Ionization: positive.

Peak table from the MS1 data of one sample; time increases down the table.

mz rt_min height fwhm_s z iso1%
658.476 13.36 3.4e1 10 - -
454.357 13.37 4.1e1 7 - -
182.961 13.39 7.8e1 39 - -
141.959 13.39 4.4e1 12 - -
570.431 13.39 4.8e1 7 - -
140.994 13.40 5.8e1 22 - -
410.341 13.40 4.8e1 3 - -
186.977 13.41 6.5e1 4 1 10
526.402 13.41 5.1e1 5 - -
340.347 13.41 3.7e1 14 - -
498.386 13.41 3.5e1 5 - -
158.001 13.43 5.3e1 24 - -
528.390 13.43 5.1e1 21 - -
482.386 13.43 4.1e1 2 - -
154.966 13.43 3.8e1 9 - -
141.980 13.45 5.0e1 10 - -
243.881 13.45 3.3e1 17 - -
639.255 13.46 4.6e1 21 - -
366.306 13.46 3.9e1 12 - -
380.312 13.46 3.2e1 4 - -
454.350 13.47 4.4e1 4 - -
512.392 13.47 3.8e1 10 - -
572.424 13.47 3.4e1 6 - -
422.360 13.47 3.2e1 4 - -
223.982 13.48 5.0e1 7 - -
614.460 13.48 4.4e1 5 - -
438.369 13.48 4.4e1 3 - -
424.349 13.49 5.1e1 6 - -
184.982 13.50 1.1e2 53 - -
484.369 13.50 5.7e1 4 - -
410.344 13.50 5.4e1 4 - -
335.270 13.50 3.7e1 20 - -
153.954 13.50 3.5e1 5 - -
482.374 13.52 4.2e1 4 - -
454.356 13.52 4.2e1 4 - -
440.339 13.53 5.4e1 5 - -
614.452 13.54 5.1e1 3 1 46
702.504 13.55 5.0e1 11 - -
600.453 13.55 3.1e1 6 - -
141.982 13.56 5.6e1 7 - -
526.407 13.56 5.0e1 9 - -
396.325 13.56 4.6e1 26 - -
154.970 13.56 4.3e1 6 - -
658.481 13.57 6.2e1 9 1 44
408.339 13.57 3.5e1 9 - -
878.601 13.57 3.4e1 15 - -
570.431 13.58 5.5e1 9 - -
424.360 13.58 4.8e1 4 - -
380.320 13.58 3.7e1 4 - -
422.356 13.58 3.2e1 7 - -
140.995 13.61 4.6e1 7 - -
512.399 13.61 4.3e1 4 - -
223.984 13.63 5.8e1 13 - -
746.518 13.64 6.9e1 10 - -
454.351 13.64 5.1e1 7 - -
556.412 13.65 4.8e1 5 - -
115.963 13.65 4.5e1 58 - -
158.962 13.66 6.1e1 10 - -
424.356 13.66 5.7e1 5 - -
482.376 13.66 5.1e1 9 - -
526.402 13.66 5.1e1 6 - -
438.369 13.66 4.9e1 5 - -
791.540 13.67 3.3e1 9 - -
528.388 13.67 5.5e1 5 - -
747.524 13.67 4.2e1 5 - -
572.417 13.67 3.6e1 4 - -
366.311 13.68 4.1e1 11 - -
542.409 13.69 3.7e1 4 - -
398.357 13.69 3.1e1 4 - -
454.359 13.70 4.5e1 7 - -
243.878 13.70 3.8e1 11 - -
422.363 13.71 3.7e1 13 - -
791.553 13.71 3.7e1 5 - -
498.378 13.72 4.0e1 20 - -
468.369 13.72 4.5e1 10 - -
615.463 13.72 3.3e1 3 - -
746.518 13.73 7.6e1 4 - -
366.307 13.73 3.7e1 4 - -
747.535 13.73 3.7e1 3 - -
145.953 13.73 3.5e1 20 - -
408.350 13.73 3.3e1 5 - -
186.975 13.75 5.9e1 17 - -
157.998 13.75 3.2e1 6 - -
141.959 13.76 4.1e1 4 - -
702.506 13.77 1.0e2 11 - -
154.969 13.77 4.3e1 8 - -
556.421 13.77 3.6e1 5 - -
482.383 13.78 6.0e1 5 - -
716.517 13.78 3.1e1 6 - -
110.018 13.78 4.1e1 5 - -
165.983 13.78 3.4e1 25 - -
424.359 13.79 6.8e1 13 - -
438.369 13.79 6.0e1 6 - -
396.326 13.79 3.8e1 10 - -
427.376 13.79 3.3e1 5 - -
410.340 13.81 6.4e1 16 - -
672.499 13.81 3.4e1 5 - -
659.481 13.82 4.5e1 9 - -
454.361 13.83 4.0e1 3 - -
513.419 13.83 4.2e1 4 - -
790.547 13.84 8.8e1 41 - -
140.996 13.85 5.5e1 7 - -
526.409 13.86 8.5e1 12 - -
512.388 13.86 4.9e1 18 - -
158.962 13.86 4.3e1 5 - -
834.571 13.87 6.2e1 14 - -
115.964 13.87 5.0e1 67 - -
141.960 13.87 4.5e1 4 - -
149.952 13.88 3.8e1 18 - -
335.266 13.88 3.5e1 17 - -
468.369 13.89 5.4e1 8 - -
791.562 13.89 4.1e1 7 - -
600.438 13.89 3.2e1 8 - -
570.437 13.89 1.1e2 3 - -
438.377 13.89 8.2e1 10 - -
791.549 13.90 4.2e1 12 - -
158.001 13.90 3.4e1 16 - -
440.339 13.91 6.4e1 3 - -
572.417 13.91 4.6e1 11 - -
165.985 13.92 3.5e1 24 - -
616.442 13.92 3.1e1 5 - -
529.388 13.92 3.1e1 6 - -
659.490 13.93 5.6e1 7 - -
448.369 13.93 3.6e1 14 - -
746.525 13.94 1.0e2 32 - -
438.365 13.94 7.2e1 4 - -
145.955 13.94 3.2e1 4 - -
186.974 13.94 6.6e1 5 - -
476.395 13.94 3.5e1 4 - -
156.989 13.94 3.2e1 4 - -
571.439 13.95 5.3e1 11 - -
408.352 13.95 4.9e1 3 - -
462.381 13.95 3.6e1 6 - -
380.313 13.95 3.4e1 17 - -
141.982 13.96 7.6e1 15 - -
396.323 13.96 4.7e1 7 - -
424.361 13.97 6.8e1 19 - -
527.412 13.97 4.4e1 12 - -
284.899 13.97 3.3e1 4 - -
584.442 13.97 3.3e1 7 - -
659.474 13.99 5.4e1 4 - -
747.527 13.99 4.6e1 30 - -
716.517 13.99 4.0e1 6 - -
628.471 13.99 3.9e1 4 - -
158.960 14.00 3.9e1 7 - -
223.983 14.00 6.4e1 12 - -
145.953 14.00 3.6e1 3 - -
451.380 14.00 3.1e1 6 - -
540.422 14.01 3.7e1 8 - -
703.508 14.02 5.5e1 36 1 48
396.327 14.02 4.5e1 14 - -
410.341 14.03 5.5e1 2 - -
448.377 14.03 4.8e1 4 - -
542.406 14.03 3.8e1 6 - -
377.306 14.03 3.2e1 5 - -
394.333 14.03 3.2e1 3 - -
528.394 14.04 6.4e1 19 - -
468.364 14.04 4.4e1 4 - -
243.880 14.05 3.9e1 7 - -
154.967 14.05 3.5e1 10 - -
716.517 14.05 3.5e1 5 - -
702.502 14.05 1.1e2 35 - -
464.403 14.06 4.9e1 9 - -
556.415 14.06 4.0e1 9 - -
143.959 14.07 7.6e1 53 - -
422.359 14.07 4.2e1 13 - -
102.126 14.07 3.8e1 56 - -
476.406 14.07 3.3e1 8 - -
746.517 14.08 8.1e1 14 - -
186.971 14.08 7.3e1 4 - -
408.350 14.09 5.8e1 13 - -
659.481 14.09 5.5e1 13 - -
335.263 14.09 4.2e1 6 - -
223.985 14.10 6.7e1 4 - -
570.432 14.11 1.3e2 34 - -
186.976 14.11 7.3e1 4 - -
396.320 14.11 4.3e1 5 - -
158.958 14.11 3.4e1 5 - -
658.478 14.11 1.3e2 29 - -
659.490 14.11 5.5e1 8 - -
540.428 14.11 4.9e1 7 - -
149.951 14.11 3.9e1 5 - -
141.982 14.13 7.9e1 19 - -
436.372 14.13 4.8e1 41 - -
496.398 14.14 5.8e1 7 - -
526.406 14.15 1.3e2 14 - -
661.200 14.15 8.6e1 13 - -
571.435 14.15 5.7e1 8 - -
615.457 14.16 5.7e1 18 - -
451.378 14.16 3.1e1 4 - -
426.391 14.16 5.7e1 19 - -
102.128 14.16 3.9e1 3 - -
438.374 14.17 9.2e1 2 - -
464.407 14.17 5.1e1 7 - -
448.380 14.17 3.7e1 7 - -
542.414 14.17 3.6e1 5 - -
474.380 14.17 3.2e1 7 - -
571.442 14.18 5.9e1 9 - -
145.955 14.18 4.3e1 7 - -
678.227 14.18 3.5e1 3 - -
512.396 14.19 4.7e1 10 - -
672.485 14.19 3.5e1 5 - -
356.374 14.20 6.1e1 8 - -
453.391 14.20 4.5e1 7 - -
662.194 14.20 4.3e1 13 - -
158.962 14.20 3.2e1 3 - -
498.378 14.21 5.6e1 5 - -
746.529 14.22 7.0e1 27 1 43
410.335 14.22 6.1e1 5 - -
478.416 14.22 5.4e1 9 - -
492.433 14.22 3.7e1 4 - -
660.467 14.22 3.5e1 5 - -
466.414 14.23 6.1e1 12 - -
615.469 14.23 5.4e1 4 - -
661.188 14.24 9.1e1 6 - -
186.977 14.24 7.8e1 4 - -
465.388 14.24 4.9e1 6 - -
412.376 14.24 3.6e1 8 - -
760.539 14.24 3.5e1 16 - -
552.509 14.24 3.3e1 3 - -
182.960 14.25 1.0e2 41 - -
659.481 14.25 4.6e1 8 - -
672.492 14.25 4.4e1 4 - -
490.422 14.25 3.9e1 8 - -
421.336 14.26 4.9e1 22 - -
158.964 14.26 4.1e1 5 - -
716.517 14.27 3.6e1 3 - -
550.510 14.27 3.3e1 9 - -
482.389 14.27 1.1e2 36 1 39
452.398 14.28 1.1e2 7 - -
356.375 14.28 4.4e1 6 - -
401.269 14.28 3.2e1 9 - -
540.422 14.29 5.1e1 10 - -
422.353 14.29 5.0e1 13 - -
335.268 14.29 4.6e1 11 - -
186.975 14.30 6.7e1 3 - -
408.348 14.30 6.5e1 10 - -
527.411 14.30 4.5e1 17 - -
476.403 14.30 4.5e1 7 - -
703.503 14.30 4.1e1 6 - -
494.453 14.30 3.6e1 5 - -
467.425 14.30 3.2e1 4 - -
438.379 14.31 1.2e2 5 - -
450.391 14.31 6.4e1 16 - -
453.400 14.31 4.9e1 6 - -
284.904 14.31 4.7e1 23 - -
443.317 14.32 4.4e1 30 - -
436.376 14.32 4.3e1 5 - -
616.446 14.32 4.3e1 11 - -
377.313 14.32 3.9e1 9 - -
659.472 14.32 3.9e1 15 - -
716.506 14.32 3.4e1 4 - -
492.439 14.33 4.1e1 5 - -
536.489 14.33 3.3e1 19 - -
410.342 14.34 7.4e1 26 - -
478.420 14.34 6.7e1 7 - -
424.359 14.35 7.2e1 14 - -
465.381 14.35 5.5e1 4 - -
584.454 14.35 4.6e1 4 1 49
102.127 14.35 3.9e1 14 - -
158.961 14.35 3.3e1 10 - -
552.516 14.36 3.4e1 9 - -
504.432 14.37 4.2e1 5 - -
335.261 14.37 4.2e1 6 - -
426.395 14.38 3.8e1 3 - -
165.983 14.38 3.6e1 12 - -
438.372 14.38 1.0e2 13 - -
484.372 14.38 8.8e1 4 - -
527.419 14.38 4.5e1 5 - -
556.423 14.38 4.3e1 8 - -
448.376 14.38 3.5e1 3 - -
538.506 14.38 3.3e1 5 - -
520.456 14.38 3.1e1 8 - -
496.400 14.39 5.8e1 5 - -
396.323 14.39 3.8e1 5 - -
186.978 14.40 8.1e1 7 - -
528.394 14.40 7.9e1 22 - -
140.993 14.40 7.6e1 45 - -
571.440 14.40 5.0e1 6 - -
443.322 14.40 4.5e1 9 - -
142.988 14.40 3.4e1 15 - -
462.389 14.41 4.8e1 5 - -
396.330 14.41 4.7e1 10 - -
592.555 14.42 3.4e1 6 - -
520.463 14.42 3.1e1 7 - -
284.899 14.43 4.1e1 4 - -
576.522 14.43 3.3e1 14 - -
672.501 14.43 3.3e1 6 - -
440.341 14.44 6.3e1 3 - -
534.477 14.44 3.5e1 6 - -
478.413 14.45 7.2e1 3 - -
366.306 14.45 5.8e1 8 - -
628.470 14.45 4.2e1 9 - -
335.265 14.45 4.1e1 4 - -
477.404 14.45 3.2e1 13 - -
482.387 14.46 1.1e2 8 - -
410.334 14.46 8.2e1 7 - -
790.547 14.46 4.3e1 13 1 53
502.412 14.46 3.8e1 7 - -
655.244 14.47 5.7e1 11 - -
428.402 14.47 3.3e1 12 - -
526.407 14.48 1.1e2 24 - -
746.519 14.48 4.7e1 4 - -
454.417 14.49 8.5e1 7 - -
584.443 14.49 5.6e1 4 - -
426.390 14.49 5.4e1 13 - -
538.505 14.49 3.3e1 4 - -
408.347 14.49 6.4e1 13 - -
498.380 14.49 6.2e1 16 1 46
527.417 14.49 4.6e1 9 - -
576.512 14.49 3.8e1 4 - -
442.419 14.49 3.6e1 3 - -
571.432 14.50 4.1e1 6 - -
423.332 14.50 3.9e1 4 - -
586.437 14.50 3.5e1 6 - -
508.456 14.51 4.9e1 4 - -
655.238 14.51 4.2e1 4 1 53
604.534 14.51 3.9e1 4 - -
448.371 14.51 3.7e1 6 - -
495.442 14.51 3.2e1 10 - -
572.435 14.52 6.4e1 4 - -
462.393 14.52 4.6e1 14 - -
524.489 14.52 4.6e1 10 - -
546.478 14.52 3.6e1 7 - -
588.526 14.52 3.1e1 3 - -
140.993 14.53 7.5e1 21 - -
454.353 14.53 6.8e1 3 - -
564.523 14.53 4.9e1 12 - -
488.393 14.53 4.5e1 13 - -
481.430 14.53 4.0e1 5 - -
379.294 14.53 3.6e1 11 - -
546.464 14.53 3.4e1 7 - -
540.434 14.54 4.1e1 4 - -
401.267 14.54 3.4e1 8 - -
790.542 14.54 3.4e1 8 - -
506.454 14.54 6.0e1 5 - -
428.400 14.54 3.8e1 6 - -
470.456 14.54 3.6e1 6 - -
566.534 14.55 4.3e1 13 - -
628.484 14.55 4.3e1 6 - -
102.125 14.55 4.0e1 8 - -
602.529 14.55 3.3e1 6 - -
489.393 14.55 3.3e1 19 - -
526.416 14.57 1.0e2 5 - -
570.430 14.57 9.8e1 3 - -
422.349 14.57 4.5e1 14 - -
456.432 14.57 4.2e1 6 - -
455.415 14.57 3.9e1 5 - -
469.430 14.57 3.8e1 6 - -
443.317 14.57 3.4e1 10 - -
366.308 14.58 5.7e1 6 - -
542.423 14.58 5.4e1 6 - -
436.372 14.58 5.0e1 23 - -
536.481 14.58 4.6e1 4 - -
576.507 14.58 4.2e1 4 - -
448.371 14.58 3.5e1 9 - -
412.374 14.58 3.3e1 8 - -
716.508 14.58 3.3e1 9 - -
578.528 14.59 4.1e1 13 - -
414.387 14.59 3.5e1 4 - -
556.423 14.60 5.2e1 6 - -
491.424 14.60 3.8e1 4 - -
481.439 14.60 3.8e1 6 - -
142.988 14.60 3.7e1 19 - -
489.407 14.60 3.2e1 5 - -
466.420 14.60 1.3e2 17 - -
580.547 14.60 4.8e1 7 - -
564.513 14.60 4.7e1 6 - -
401.279 14.60 3.9e1 5 - -
245.874 14.60 3.6e1 25 - -
474.389 14.60 3.4e1 9 - -
540.526 14.60 3.3e1 5 - -
466.414 14.61 1.2e2 6 - -
528.401 14.61 9.1e1 9 - -
506.448 14.61 5.8e1 16 - -
439.379 14.61 4.1e1 6 - -
548.485 14.62 5.1e1 19 - -
552.523 14.62 4.4e1 10 - -
571.447 14.62 4.3e1 5 - -
451.382 14.62 4.2e1 8 - -
524.489 14.63 4.4e1 5 - -
672.496 14.63 3.8e1 8 - -
637.281 14.64 8.4e1 5 1 42
490.424 14.64 7.4e1 7 - -
465.396 14.64 5.8e1 13 - -
445.311 14.64 3.6e1 6 - -
520.461 14.65 5.8e1 4 - -
586.468 14.65 4.6e1 4 - -
544.457 14.65 3.7e1 5 - -
514.414 14.65 3.6e1 3 - -
614.464 14.65 9.7e1 5 - -
564.524 14.65 4.9e1 8 - -
488.401 14.65 4.3e1 4 - -
401.273 14.65 3.7e1 6 - -
504.433 14.66 7.2e1 17 - -
703.503 14.66 3.8e1 6 - -
590.541 14.66 3.7e1 7 - -
440.339 14.67 7.1e1 13 - -
396.324 14.67 4.3e1 9 - -
588.518 14.67 3.7e1 9 - -
